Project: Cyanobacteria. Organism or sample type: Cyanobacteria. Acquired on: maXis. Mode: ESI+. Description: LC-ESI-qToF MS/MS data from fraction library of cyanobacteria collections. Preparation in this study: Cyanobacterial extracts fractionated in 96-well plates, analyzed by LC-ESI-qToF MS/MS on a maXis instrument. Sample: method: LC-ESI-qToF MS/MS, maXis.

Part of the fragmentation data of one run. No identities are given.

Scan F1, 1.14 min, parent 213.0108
strong [>25%]: 97.993 / 137.001 / 146.007 / 176.007 | medium [5-25%]: 59.017 / 76.001 / 107.000 / 107.999 / 110.995 / 115.898 / 116.005 / 117.002 / 120.004 / 134.977 / 137.027 / 137.996 / 140.183 / 142.089 / 147.006 / 155.011 / 162.937 / 174.016 / 177.009

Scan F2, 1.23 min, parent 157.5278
strong [>25%]: 97.994 / 107.000 / 116.004 / 137.001 / 146.007 | medium [5-25%]: 108.000 / 117.004 / 118.002 / 125.011 / 138.000 | weak [<5%]: 79.949 / 92.961 / 98.115 / 98.990 / 99.988 / 109.034 / 116.069 / 116.982 / 120.968 / 135.946 / 138.992 / 140.967 / 147.007 / 148.003 / 155.016

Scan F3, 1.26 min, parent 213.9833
strong [>25%]: 116.004 / 137.002 / 146.008 / 176.009 | medium [5-25%]: 75.941 / 90.986 / 95.051 / 97.994 / 98.056 / 99.987 / 106.998 / 117.003 / 120.924 / 125.013 / 125.987 / 126.008 / 134.014 / 135.984 / 136.928 / 137.039 / 138.001 / 140.012 / 140.915 / 147.003 / 147.059 / 148.005 / 178.014 / 212.146

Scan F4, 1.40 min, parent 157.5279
strong [>25%]: 97.994 / 107.000 / 116.005 / 137.002 / 146.007 | medium [5-25%]: 97.873 / 99.997 / 116.836 / 117.004 / 120.004 / 137.998 / 138.995 / 147.007 | weak [<5%]: 89.979 / 94.988 / 98.992 / 100.912 / 115.973 / 116.978 / 124.013 / 125.012 / 126.008 / 129.008 / 130.010 / 135.948 / 136.897 / 138.054 / 155.016

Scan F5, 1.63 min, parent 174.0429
strong [>25%]: 97.995 / 106.999 / 116.005 / 137.000 / 146.007 | medium [5-25%]: 85.071 / 92.102 / 98.992 / 105.072 / 108.002 / 113.058 / 117.002 / 125.008 / 133.009 / 134.985 / 136.978 / 137.999 / 140.011 / 153.955 / 158.958

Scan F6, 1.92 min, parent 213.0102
strong [>25%]: 137.001 / 146.007 / 176.010 | medium [5-25%]: 97.993 / 98.990 / 107.000 / 107.087 / 116.004 / 125.008 / 125.986 / 129.047 / 134.976 / 135.051 / 138.993 / 147.006 / 150.948 / 155.011 / 167.101 / 177.006 / 177.114 / 177.981 / 178.178 / 179.965 / 183.926 / 187.122 / 188.959 / 193.117 / 196.038

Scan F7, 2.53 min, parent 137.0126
strong [>25%]: 97.994 / 107.000 / 116.005 | medium [5-25%]: 78.974 / 98.131 / 98.957 / 100.009 / 108.992 / 110.992 / 116.127 / 118.945 / 120.002 / 121.042 / 125.009 / 133.034 / 134.941 / 134.981 / 135.043 | weak [<5%]: 117.068

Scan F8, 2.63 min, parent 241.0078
strong [>25%]: 162.974 | medium [5-25%]: 125.061 / 133.089 / 133.952 / 134.982 / 149.971 / 157.034 / 180.984 / 195.117 / 200.065 / 217.932 / 239.129 | weak [<5%]: 108.988 / 139.034 / 147.119 / 151.036 / 164.970 / 169.119 / 174.032 / 179.106 / 189.162 / 197.054 / 199.958 / 204.059 / 211.052 / 223.095 / 226.952 / 239.089

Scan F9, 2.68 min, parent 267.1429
strong [>25%]: 193.086 / 265.103 | medium [5-25%]: 99.911 / 107.995 / 109.063 / 119.089 / 135.958 / 145.101 / 152.116 / 156.118 / 167.057 / 172.032 / 174.056 / 187.957 / 193.995 / 195.952 / 198.035 / 202.074 / 205.923 / 207.137 / 210.119 / 223.207 / 224.047 / 227.105 / 231.132 / 244.047 / 263.125 / 265.143

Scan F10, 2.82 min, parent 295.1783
strong [>25%]: 219.099 | medium [5-25%]: 71.903 / 95.920 / 99.046 / 101.003 / 108.018 / 142.041 / 145.067 / 160.133 / 172.084 / 175.081 / 177.059 / 181.117 / 183.043 / 190.093 / 199.066 / 220.101 / 235.091 / 249.044 / 252.134 / 253.038 / 264.084 / 277.108 / 277.139 / 285.701 / 293.133 / 293.211 / 293.252

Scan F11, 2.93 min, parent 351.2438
strong [>25%]: 130.078 / 145.072 / 149.886 / 151.094 / 163.084 / 190.129 / 204.116 / 207.138 / 211.059 / 217.122 / 228.089 / 233.114 / 241.226 / 244.134 / 249.111 / 254.147 / 261.157 / 265.098 / 269.048 / 272.142 / 275.160 / 275.198 / 297.080 / 300.168 / 317.224 / 331.189 / 349.125 / 349.197

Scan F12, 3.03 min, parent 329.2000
strong [>25%]: 249.112 / 327.157 | medium [5-25%]: 98.976 / 109.102 / 125.097 / 133.102 / 141.002 / 159.111 / 161.125 / 171.104 / 175.097 / 181.098 / 185.084 / 194.101 / 199.070 / 210.101 / 213.109 / 227.173 / 239.117 / 245.193 / 250.108 / 251.122 / 256.074 / 257.244 / 261.162 / 277.111 / 313.138 / 316.120

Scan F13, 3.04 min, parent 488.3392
strong [>25%]: 245.052 / 249.110 / 251.124 / 300.140 / 353.148 / 413.263 / 486.245 | medium [5-25%]: 147.121 / 156.093 / 163.080 / 167.106 / 193.118 / 198.018 / 214.010 / 217.157 / 255.084 / 257.119 / 261.117 / 264.139 / 306.183 / 313.046 / 323.673 / 329.174 / 351.141 / 368.183 / 383.175 / 407.024 / 449.191

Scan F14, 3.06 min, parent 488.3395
strong [>25%]: 143.092 / 165.029 / 167.111 / 190.063 / 217.072 / 219.141 / 240.041 / 249.109 / 251.126 / 264.045 / 283.127 / 303.068 / 333.198 / 334.150 / 335.191 / 341.123 / 343.656 / 357.148 / 370.746 / 383.160 / 393.220 / 407.201 / 413.265 / 443.901 / 448.698 / 458.872 / 470.292 / 471.295

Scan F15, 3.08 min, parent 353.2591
strong [>25%]: 351.213 | medium [5-25%]: 123.047 / 135.085 / 145.103 / 179.103 / 183.083 / 193.120 / 209.118 / 211.062 / 212.073 / 215.037 / 223.104 / 223.129 / 229.121 / 237.148 / 267.100 / 277.136 / 278.169 / 284.928 / 285.122 / 317.216 / 319.185 / 319.233 / 322.235 / 333.160 / 333.208 / 335.232 / 351.171

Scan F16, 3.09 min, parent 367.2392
strong [>25%]: 195.099 / 289.145 / 365.197 | medium [5-25%]: 101.886 / 121.106 / 123.996 / 145.102 / 151.087 / 163.116 / 172.032 / 193.018 / 207.097 / 208.188 / 226.134 / 229.084 / 251.093 / 251.123 / 251.736 / 257.126 / 274.159 / 285.100 / 290.191 / 291.155 / 292.204 / 307.149 / 319.150 / 337.096 / 349.195

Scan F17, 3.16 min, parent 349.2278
strong [>25%]: 174.102 / 177.097 / 179.086 / 233.148 / 315.198 / 319.190 / 329.178 / 331.188 / 347.182 / 347.215 | medium [5-25%]: 106.076 / 107.048 / 109.100 / 121.099 / 123.047 / 139.071 / 145.103 / 159.081 / 163.079 / 187.107 / 205.121 / 230.092 / 231.139 / 261.149 / 262.166 / 270.115 / 271.876 / 291.121

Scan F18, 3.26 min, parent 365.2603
strong [>25%]: 123.045 / 151.006 / 151.073 / 151.109 / 157.104 / 165.095 / 167.067 / 174.071 / 186.105 / 195.100 / 205.085 / 219.112 / 223.130 / 233.114 / 237.035 / 277.075 / 285.151 / 293.230 / 294.091 / 297.155 / 299.107 / 316.092 / 317.147 / 323.673 / 325.207 / 362.978 / 363.177 / 363.214

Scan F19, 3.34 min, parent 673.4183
strong [>25%]: 303.155 / 347.183 / 349.198 | medium [5-25%]: 149.095 / 195.097 / 207.099 / 221.111 / 223.061 / 244.139 / 261.116 / 329.176 / 331.190 / 332.197 / 348.186 / 350.198 / 365.163 / 366.171 / 671.297 | weak [<5%]: 189.088 / 271.168 / 301.143 / 313.178 / 325.225 / 333.200 / 348.160 / 353.173 / 363.173 / 531.252

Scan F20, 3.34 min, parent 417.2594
strong [>25%]: 129.072 / 150.103 / 165.051 / 170.072 / 177.061 / 183.042 / 185.111 / 191.038 / 192.135 / 195.080 / 219.100 / 236.062 / 243.134 / 259.129 / 261.146 / 265.087 / 265.171 / 282.082 / 288.178 / 292.165 / 303.148 / 327.159 / 343.190 / 373.157 / 377.207 / 377.671 / 378.283 / 415.203

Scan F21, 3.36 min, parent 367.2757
strong [>25%]: 214.121 / 365.195 / 365.226 | medium [5-25%]: 123.047 / 143.084 / 152.044 / 153.023 / 157.099 / 168.113 / 203.140 / 205.075 / 207.097 / 209.117 / 216.135 / 222.073 / 229.079 / 231.095 / 243.115 / 243.149 / 247.144 / 255.160 / 271.166 / 289.074 / 298.690 / 319.155 / 331.182 / 332.736 / 347.159

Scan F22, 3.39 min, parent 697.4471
strong [>25%]: 349.195 / 350.201 / 367.242 / 371.182 / 373.200 | medium [5-25%]: 174.071 / 188.071 / 204.051 / 229.031 / 229.079 / 249.119 / 265.110 / 269.104 / 303.159 / 313.174 / 325.133 / 327.154 / 343.183 / 363.173 / 368.249 / 370.158 / 372.115 / 372.182 / 374.196 / 375.214 / 400.132 / 679.377 / 695.364

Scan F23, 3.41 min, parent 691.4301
strong [>25%]: 207.100 / 263.097 / 281.107 / 349.198 / 365.192 / 365.226 / 367.246 / 368.250 | medium [5-25%]: 211.063 / 219.073 / 237.082 / 241.077 / 251.099 / 255.093 / 269.105 / 273.107 / 289.107 / 299.110 / 307.121 / 329.143 / 347.154 / 350.202 / 363.168 / 363.215 / 366.201 / 367.205 / 379.207 / 383.174

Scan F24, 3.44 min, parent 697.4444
strong [>25%]: 349.199 / 367.243 / 371.180 / 373.199 | medium [5-25%]: 191.067 / 203.108 / 229.078 / 229.122 / 231.095 / 257.113 / 286.152 / 299.113 / 318.166 / 325.136 / 327.156 / 347.183 / 348.187 / 350.171 / 350.199 / 355.184 / 366.189 / 367.177 / 369.167 / 372.192 / 374.200 / 375.209 / 427.199 / 694.396

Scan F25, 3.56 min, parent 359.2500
strong [>25%]: 107.050 / 109.102 / 133.101 / 141.071 / 157.099 / 161.097 / 164.919 / 169.038 / 177.127 / 182.096 / 189.094 / 204.147 / 211.118 / 213.158 / 221.099 / 223.065 / 241.118 / 247.128 / 267.152 / 269.143 / 325.132 / 328.275 / 336.325 / 341.207 / 341.259 / 349.157 / 357.174 / 357.204

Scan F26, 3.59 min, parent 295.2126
strong [>25%]: 151.112 / 163.112 / 179.143 / 259.204 / 275.200 / 277.216 / 293.208 | medium [5-25%]: 91.063 / 92.062 / 99.078 / 119.087 / 121.100 / 126.099 / 131.086 / 135.117 / 139.075 / 145.101 / 152.113 / 161.100 / 161.135 / 164.115 / 189.117 / 215.124 / 215.181 / 239.176 / 241.197 / 247.201 / 278.218

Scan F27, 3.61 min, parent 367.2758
strong [>25%]: 365.229 | medium [5-25%]: 107.075 / 135.085 / 159.018 / 165.123 / 168.098 / 175.028 / 179.135 / 187.068 / 195.097 / 197.123 / 207.098 / 213.126 / 217.198 / 218.161 / 227.103 / 247.132 / 252.049 / 255.091 / 269.155 / 273.104 / 285.119 / 309.185 / 319.141 / 325.121 / 327.242 / 333.204 / 343.221

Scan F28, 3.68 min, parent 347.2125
strong [>25%]: 301.141 | medium [5-25%]: 116.024 / 155.086 / 159.084 / 166.103 / 169.103 / 172.131 / 187.072 / 189.093 / 191.112 / 201.083 / 207.098 / 217.160 / 229.199 / 235.123 / 252.175 / 261.114 / 262.155 / 274.149 / 285.181 / 287.174 / 302.144 / 303.155 / 314.183 / 315.199 / 329.173 / 332.198 / 345.201

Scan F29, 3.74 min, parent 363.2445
strong [>25%]: 129.068 / 133.066 / 166.094 / 171.114 / 172.978 / 173.057 / 173.130 / 179.048 / 211.138 / 221.123 / 229.115 / 235.100 / 235.135 / 236.184 / 249.116 / 257.004 / 257.100 / 258.153 / 269.108 / 274.191 / 286.306 / 286.330 / 291.200 / 300.120 / 306.176 / 345.213 / 357.201 / 361.200

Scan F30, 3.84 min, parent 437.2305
strong [>25%]: 116.057 / 121.097 / 123.116 / 131.085 / 145.072 / 161.104 / 163.155 / 179.154 / 183.113 / 194.090 / 210.139 / 211.112 / 227.072 / 230.129 / 233.039 / 239.179 / 261.069 / 283.144 / 314.873 / 339.090 / 355.263 / 357.137 / 357.208 / 358.211 / 378.287 / 420.166 / 431.115 / 435.237

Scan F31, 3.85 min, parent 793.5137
strong [>25%]: 437.194 / 438.197 | medium [5-25%]: 379.247 / 380.249 / 439.198

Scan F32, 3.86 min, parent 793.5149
strong [>25%]: 437.194 / 438.197 | medium [5-25%]: 379.245 / 439.200 | weak [<5%]: 380.247

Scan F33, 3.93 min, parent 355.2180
strong [>25%]: 95.014 / 111.042 / 111.867 / 128.930 / 133.069 / 133.103 / 147.119 / 152.993 / 155.082 / 185.113 / 193.124 / 207.099 / 212.154 / 223.166 / 237.115 / 267.124 / 279.190 / 280.201 / 285.134 / 293.156 / 295.170 / 297.145 / 297.224 / 299.193 / 335.220 / 336.222 / 346.699 / 353.238

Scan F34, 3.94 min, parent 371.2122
strong [>25%]: 295.187 / 369.180 | medium [5-25%]: 67.089 / 121.066 / 129.972 / 137.118 / 161.061 / 169.091 / 176.072 / 187.132 / 193.082 / 241.124 / 257.075 / 257.112 / 267.102 / 275.200 / 285.110 / 291.193 / 296.193 / 301.189 / 303.185 / 307.226 / 309.689 / 311.160 / 313.173 / 328.135 / 333.202 / 335.224

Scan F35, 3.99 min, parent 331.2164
strong [>25%]: 251.161 | medium [5-25%]: 98.072 / 105.068 / 119.088 / 127.077 / 131.084 / 142.077 / 145.098 / 151.111 / 161.097 / 195.108 / 199.086 / 201.065 / 223.173 / 223.201 / 227.116 / 252.165 / 253.171 / 261.162 / 273.147 / 276.156 / 281.191 / 283.173 / 293.230 / 315.183 / 324.651 / 329.172 / 329.210

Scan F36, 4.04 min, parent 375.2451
strong [>25%]: 235.132 / 271.167 / 285.110 / 295.189 / 331.185 / 359.223 | medium [5-25%]: 135.119 / 137.097 / 151.037 / 173.046 / 176.155 / 177.111 / 201.124 / 205.082 / 211.129 / 231.104 / 257.196 / 263.164 / 269.211 / 274.106 / 284.185 / 290.182 / 296.192 / 314.117 / 335.215 / 341.183 / 358.217 / 373.195

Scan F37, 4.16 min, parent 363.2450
strong [>25%]: 209.115 / 315.196 / 317.172 / 318.174 / 345.206 / 361.197 / 361.235 | medium [5-25%]: 135.119 / 147.117 / 165.091 / 180.111 / 195.099 / 197.137 / 203.107 / 208.109 / 221.114 / 229.094 / 259.168 / 276.172 / 279.129 / 287.164 / 291.158 / 299.195 / 314.185 / 346.208 / 347.212 / 360.223 / 361.152

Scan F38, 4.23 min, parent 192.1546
strong [>25%]: 119.049 | medium [5-25%]: 105.974 / 109.101 / 119.021 / 120.053 / 120.950 / 122.086 / 126.052 / 129.040 / 133.002 / 135.078 / 136.054 / 136.839 / 144.062 / 147.034 / 149.051 / 161.087 / 162.094 / 163.069 / 165.078 / 167.070 / 170.096 / 174.082 / 175.790 / 183.080 / 184.089 / 189.161 / 190.092

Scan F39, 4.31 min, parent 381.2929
strong [>25%]: 221.116 / 275.162 / 379.209 / 379.244 | medium [5-25%]: 122.095 / 169.160 / 205.083 / 222.117 / 238.127 / 251.123 / 265.139 / 276.166 / 295.155 / 301.178 / 305.138 / 307.186 / 316.007 / 318.183 / 321.137 / 325.212 / 333.167 / 334.169 / 341.158 / 341.188 / 342.193 / 345.201 / 347.221 / 378.229

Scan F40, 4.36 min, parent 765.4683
strong [>25%]: 139.054 / 151.077 / 169.042 / 207.077 / 221.115 / 289.182 / 291.119 / 305.171 / 324.181 / 351.216 / 373.196 / 381.286 / 391.203 / 403.241 / 419.145 / 421.222 / 422.225 / 437.193 / 438.197 / 439.188 / 463.272 / 466.310 / 487.310 / 546.319 / 593.326 / 648.346 / 650.341 / 763.380

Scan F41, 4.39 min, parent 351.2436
strong [>25%]: 251.125 / 349.198 | medium [5-25%]: 133.103 / 179.103 / 207.099 / 221.114 / 222.117 / 223.096 / 233.115 / 250.115 / 252.127 / 259.204 / 264.129 / 285.098 / 317.211 | weak [<5%]: 107.010 / 135.045 / 165.088 / 166.104 / 191.106 / 194.122 / 208.101 / 209.055 / 234.116 / 241.198 / 261.223 / 289.165 / 290.141

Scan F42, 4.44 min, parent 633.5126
strong [>25%]: 328.224 / 329.226 | medium [5-25%]: 158.104 / 180.045 / 221.117 / 227.138 / 239.096 / 243.066 / 259.134 / 261.140 / 270.009 / 292.232 / 317.175 / 323.151 / 325.251 / 331.184 / 361.194 / 361.237 / 363.213 / 364.214 / 621.196 | weak [<5%]: 119.088 / 224.119 / 267.950 / 277.132 / 330.232 / 549.450 / 630.406

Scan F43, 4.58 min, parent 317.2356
strong [>25%]: 299.198 | medium [5-25%]: 135.077 / 277.224 / 285.183 / 300.201 / 301.200 / 315.193 / 315.219 | weak [<5%]: 119.086

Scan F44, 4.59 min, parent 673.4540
strong [>25%]: 315.165 / 331.187 / 333.173 / 345.206 / 347.220 / 349.200 / 351.188 / 363.212 | medium [5-25%]: 309.133 / 316.168 / 334.180 / 335.187 / 348.227 / 351.214 / 352.194 / 364.215 / 366.172 / 368.186 / 369.189 / 377.222 / 435.237 / 502.245 / 572.336 / 576.357 / 585.333 / 603.359 / 604.356 / 656.326

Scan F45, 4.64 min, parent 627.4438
strong [>25%]: 315.232 / 317.274 / 333.245 / 351.258 | medium [5-25%]: 133.129 / 209.167 / 223.122 / 223.146 / 253.172 / 316.237 / 317.240 / 318.282 / 331.259 / 332.263 / 334.252 / 335.249 / 335.295 / 339.256 / 343.303 / 347.288 / 352.262 / 363.290 / 424.998 / 520.405 / 609.510 / 610.517 / 625.378 / 625.530

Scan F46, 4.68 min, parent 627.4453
strong [>25%]: 315.298 / 333.317 / 351.336 | medium [5-25%]: 241.213 / 316.303 / 317.343 / 331.329 / 334.318 / 335.362 / 352.336 / 367.298 / 369.363 / 591.619 / 609.644 / 610.647 / 611.644 | weak [<5%]: 156.942 / 255.051 / 315.372 / 317.305 / 318.355 / 319.285 / 329.325 / 333.387 / 339.335 / 585.382 / 592.624 / 625.505

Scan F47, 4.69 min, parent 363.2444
strong [>25%]: 361.390 | medium [5-25%]: 221.211 / 261.257 / 276.289 / 303.282 / 315.291 / 316.293 / 317.307 / 343.335 / 345.349 / 361.350 | weak [<5%]: 99.087 / 135.120 / 161.129 / 207.186 / 213.166 / 215.196 / 224.850 / 234.228 / 248.243 / 250.268 / 273.271 / 274.319 / 275.322 / 287.281 / 318.313 / 346.362 / 347.358

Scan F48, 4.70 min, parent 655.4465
strong [>25%]: 361.390 | medium [5-25%]: 315.290 / 317.307 / 359.374 / 362.394 / 363.370 / 365.387 | weak [<5%]: 200.044 / 221.215 / 263.279 / 290.341 / 316.302 / 317.346 / 332.303 / 333.317 / 339.336 / 345.365 / 350.364 / 358.293 / 359.336 / 362.357 / 364.371 / 367.344 / 381.356 / 382.359 / 387.388 / 467.221 / 579.492

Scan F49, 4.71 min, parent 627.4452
strong [>25%]: 315.298 / 333.316 / 351.335 | medium [5-25%]: 168.114 / 316.300 / 317.301 / 317.344 / 331.328 / 332.334 / 334.319 / 335.361 / 352.337 / 353.340 / 591.634 / 592.633 / 609.642 / 610.647 | weak [<5%]: 171.994 / 219.186 / 235.223 / 323.007 / 332.364 / 337.389 / 361.394 / 365.293 / 369.356 / 624.601 / 625.516

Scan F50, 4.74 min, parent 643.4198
strong [>25%]: 331.278 / 332.281 / 347.368 / 349.295 / 351.305 / 351.366 | medium [5-25%]: 195.184 / 201.124 / 223.078 / 228.185 / 283.237 / 317.345 / 329.265 / 330.267 / 333.275 / 345.351 / 346.358 / 347.294 / 348.373 / 349.346 / 349.383 / 350.298 / 352.369 / 353.292 / 358.298 / 489.989 / 607.606 / 608.609

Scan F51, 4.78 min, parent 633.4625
strong [>25%]: 339.337 | medium [5-25%]: 317.345 / 321.319 / 340.340 / 341.355 | weak [<5%]: 269.229 / 319.293 / 337.322
